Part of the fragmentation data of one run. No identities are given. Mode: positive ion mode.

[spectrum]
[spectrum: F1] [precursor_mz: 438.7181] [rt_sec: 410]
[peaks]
{219.122, 52}
{252.129, 70}
{257.100, 63}
{286.132, 60}
{335.666, 97}
{375.185, 179}
{375.208, 51}
{424.713, 172}
{425.215, 227}
{438.718, 999}

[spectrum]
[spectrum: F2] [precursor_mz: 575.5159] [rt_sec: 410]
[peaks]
{151.142, 545}
{243.212, 538}
{245.226, 656}
{263.238, 999}
{280.268, 902}
{319.247, 352}
{417.282, 402}
{540.314, 458}
{558.362, 466}
{558.384, 349}

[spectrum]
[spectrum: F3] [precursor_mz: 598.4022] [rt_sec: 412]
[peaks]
{280.264, 112}
{281.263, 166}
{282.274, 135}
{283.272, 31}
{301.264, 44}
{318.236, 152}
{320.255, 999}
{321.257, 33}
{330.159, 50}
{382.222, 54}

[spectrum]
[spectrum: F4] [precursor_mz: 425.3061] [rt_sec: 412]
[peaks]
{139.040, 238}
{147.046, 266}
{175.041, 283}
{179.035, 140}
{191.110, 70}
{193.089, 78}
{301.069, 179}
{313.073, 999}
{351.119, 146}
{369.137, 547}

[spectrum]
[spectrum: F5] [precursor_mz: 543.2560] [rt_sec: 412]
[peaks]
{85.065, 148}
{151.044, 215}
{161.058, 444}
{179.072, 176}
{215.073, 385}
{279.124, 999}
{307.101, 332}
{339.126, 457}
{339.140, 161}
{543.259, 306}

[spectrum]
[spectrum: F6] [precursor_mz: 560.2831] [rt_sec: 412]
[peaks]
{146.072, 276}
{161.062, 483}
{179.073, 445}
{215.072, 362}
{279.125, 999}
{280.268, 287}
{318.233, 237}
{320.260, 306}
{339.123, 403}
{441.198, 300}

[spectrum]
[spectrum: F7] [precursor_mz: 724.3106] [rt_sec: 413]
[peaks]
{318.240, 374}
{368.128, 254}
{427.218, 685}
{651.234, 761}
{668.233, 400}
{671.426, 258}
{689.235, 348}
{692.246, 872}
{707.300, 999}
{724.321, 357}

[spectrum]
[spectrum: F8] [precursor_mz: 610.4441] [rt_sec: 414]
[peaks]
{245.225, 30}
{263.233, 31}
{279.237, 89}
{280.263, 294}
{296.257, 207}
{297.258, 104}
{318.214, 26}
{318.239, 999}
{355.070, 97}
{557.383, 34}

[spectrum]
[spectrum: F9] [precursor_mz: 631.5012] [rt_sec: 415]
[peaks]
{195.139, 20}
{290.268, 123}
{291.269, 37}
{291.281, 31}
{318.240, 999}
{319.239, 78}
{334.211, 126}
{334.226, 40}
{335.210, 27}

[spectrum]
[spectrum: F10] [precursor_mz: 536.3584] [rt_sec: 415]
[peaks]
{73.049, 87}
{80.054, 122}
{119.086, 112}
{195.036, 143}
{223.167, 102}
{265.024, 445}
{281.045, 999}
{341.016, 410}
{415.033, 417}
{501.315, 153}

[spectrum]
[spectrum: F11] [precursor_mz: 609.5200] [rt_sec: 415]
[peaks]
{107.085, 74}
{243.214, 67}
{261.222, 70}
{279.236, 432}
{279.253, 72}
{280.233, 72}
{281.057, 72}
{296.261, 999}
{297.254, 161}
{400.979, 86}

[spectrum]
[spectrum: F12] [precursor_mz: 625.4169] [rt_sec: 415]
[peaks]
{109.099, 21}
{123.120, 45}
{137.128, 24}
{263.232, 16}
{278.245, 59}
{279.226, 34}
{279.235, 245}
{280.268, 34}
{296.257, 999}
{625.409, 76}

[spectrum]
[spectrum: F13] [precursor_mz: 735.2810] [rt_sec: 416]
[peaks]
{367.119, 999}
{369.130, 317}
{395.109, 527}
{529.180, 380}
{599.224, 179}
{679.158, 191}
{679.241, 239}
{717.235, 540}
{717.292, 147}
{719.264, 147}

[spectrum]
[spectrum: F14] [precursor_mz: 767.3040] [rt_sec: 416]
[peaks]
{219.100, 236}
{315.102, 300}
{341.070, 260}
{381.130, 330}
{395.113, 410}
{397.127, 728}
{711.215, 999}
{711.242, 350}
{717.226, 251}
{767.302, 724}

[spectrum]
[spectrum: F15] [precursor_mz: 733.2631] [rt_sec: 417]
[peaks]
{179.033, 196}
{367.163, 218}
{393.133, 999}
{499.190, 218}
{525.156, 577}
{657.176, 250}
{677.198, 634}
{698.448, 172}
{715.224, 782}
{715.262, 934}

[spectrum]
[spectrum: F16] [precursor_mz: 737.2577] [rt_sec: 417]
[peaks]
{285.073, 184}
{311.053, 294}
{341.136, 164}
{367.113, 303}
{397.125, 336}
{613.131, 235}
{625.133, 196}
{681.176, 351}
{681.205, 659}
{737.262, 999}

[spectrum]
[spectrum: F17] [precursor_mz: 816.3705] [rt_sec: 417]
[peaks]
{121.066, 61}
{133.065, 48}
{163.073, 220}
{280.259, 184}
{289.130, 94}
{311.058, 243}
{816.359, 999}

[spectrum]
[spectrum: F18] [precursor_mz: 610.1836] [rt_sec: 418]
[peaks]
{179.169, 195}
{221.083, 144}
{245.227, 203}
{279.233, 257}
{280.263, 848}
{281.047, 162}
{296.261, 762}
{318.238, 317}
{332.290, 236}
{355.077, 999}

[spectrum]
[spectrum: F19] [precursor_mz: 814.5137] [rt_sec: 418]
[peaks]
{135.117, 93}
{182.118, 403}
{200.129, 339}
{318.233, 142}
{517.161, 545}
{519.336, 364}
{773.325, 999}
{797.463, 113}
{797.498, 564}

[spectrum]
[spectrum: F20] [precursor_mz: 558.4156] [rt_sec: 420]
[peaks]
{57.073, 52}
{81.070, 206}
{133.086, 211}
{149.022, 999}
{205.081, 392}
{245.112, 72}
{263.247, 667}
{279.158, 839}
{423.271, 799}

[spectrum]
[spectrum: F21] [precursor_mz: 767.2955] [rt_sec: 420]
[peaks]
{251.131, 183}
{296.260, 236}
{355.122, 218}
{381.123, 212}
{397.128, 331}
{505.182, 357}
{527.188, 265}
{711.250, 173}
{735.262, 999}
{735.298, 196}

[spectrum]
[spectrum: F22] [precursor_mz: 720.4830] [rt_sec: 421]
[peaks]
{191.105, 278}
{221.118, 82}
{280.265, 169}
{297.263, 89}
{367.156, 379}
{421.191, 110}
{423.219, 999}
{424.218, 102}
{425.229, 180}
{499.171, 68}

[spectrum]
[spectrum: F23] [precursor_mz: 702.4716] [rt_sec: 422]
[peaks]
{221.119, 428}
{280.263, 361}
{367.161, 998}
{402.347, 974}
{421.190, 664}
{423.204, 999}
{423.234, 555}
{646.384, 732}
{646.417, 823}
{666.594, 464}

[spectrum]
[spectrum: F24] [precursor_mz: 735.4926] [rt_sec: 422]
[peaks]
{127.108, 32}
{243.208, 20}
{261.220, 65}
{278.250, 21}
{279.233, 166}
{296.258, 999}
{423.218, 66}
{501.175, 19}
{679.218, 33}
{718.345, 23}

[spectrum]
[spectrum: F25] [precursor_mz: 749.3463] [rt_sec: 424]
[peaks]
{69.036, 212}
{155.072, 999}
{241.102, 116}
{259.115, 151}
{327.150, 215}
{395.107, 150}
{413.174, 382}
{431.183, 182}
{717.248, 567}
{749.338, 650}

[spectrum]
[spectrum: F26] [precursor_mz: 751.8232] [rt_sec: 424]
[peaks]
{69.035, 280}
{155.066, 397}
{241.110, 255}
{330.172, 298}
{539.208, 212}
{573.185, 350}
{640.166, 138}
{696.214, 722}
{735.284, 544}
{751.816, 999}

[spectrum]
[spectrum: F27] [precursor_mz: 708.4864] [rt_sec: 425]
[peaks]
{89.061, 80}
{133.085, 105}
{165.017, 51}
{177.108, 49}
{413.189, 111}
{655.431, 62}
{673.425, 47}
{691.447, 144}
{691.472, 160}
{708.483, 999}

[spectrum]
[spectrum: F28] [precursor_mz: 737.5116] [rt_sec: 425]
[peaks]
{263.239, 172}
{280.263, 999}
{367.150, 157}
{397.168, 74}
{423.214, 217}
{625.174, 66}
{663.219, 164}
{681.220, 83}
{681.258, 138}
{720.274, 57}

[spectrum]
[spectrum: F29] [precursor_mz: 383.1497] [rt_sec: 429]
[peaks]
{107.049, 292}
{137.060, 672}
{191.063, 483}
{231.101, 999}
{233.102, 205}
{247.090, 296}
{259.091, 368}
{319.203, 192}
{319.225, 192}
{355.156, 406}

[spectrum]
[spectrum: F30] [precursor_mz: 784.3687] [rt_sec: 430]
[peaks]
{161.058, 120}
{193.087, 248}
{667.265, 436}
{667.288, 141}
{679.256, 361}
{711.260, 277}
{711.295, 238}
{735.306, 870}
{735.342, 108}
{767.342, 999}

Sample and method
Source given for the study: unidentified soil organisms
Acquired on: TripleTOF 5600
Sample: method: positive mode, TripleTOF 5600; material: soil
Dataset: Nitrogen deposition soil samples
MassIVE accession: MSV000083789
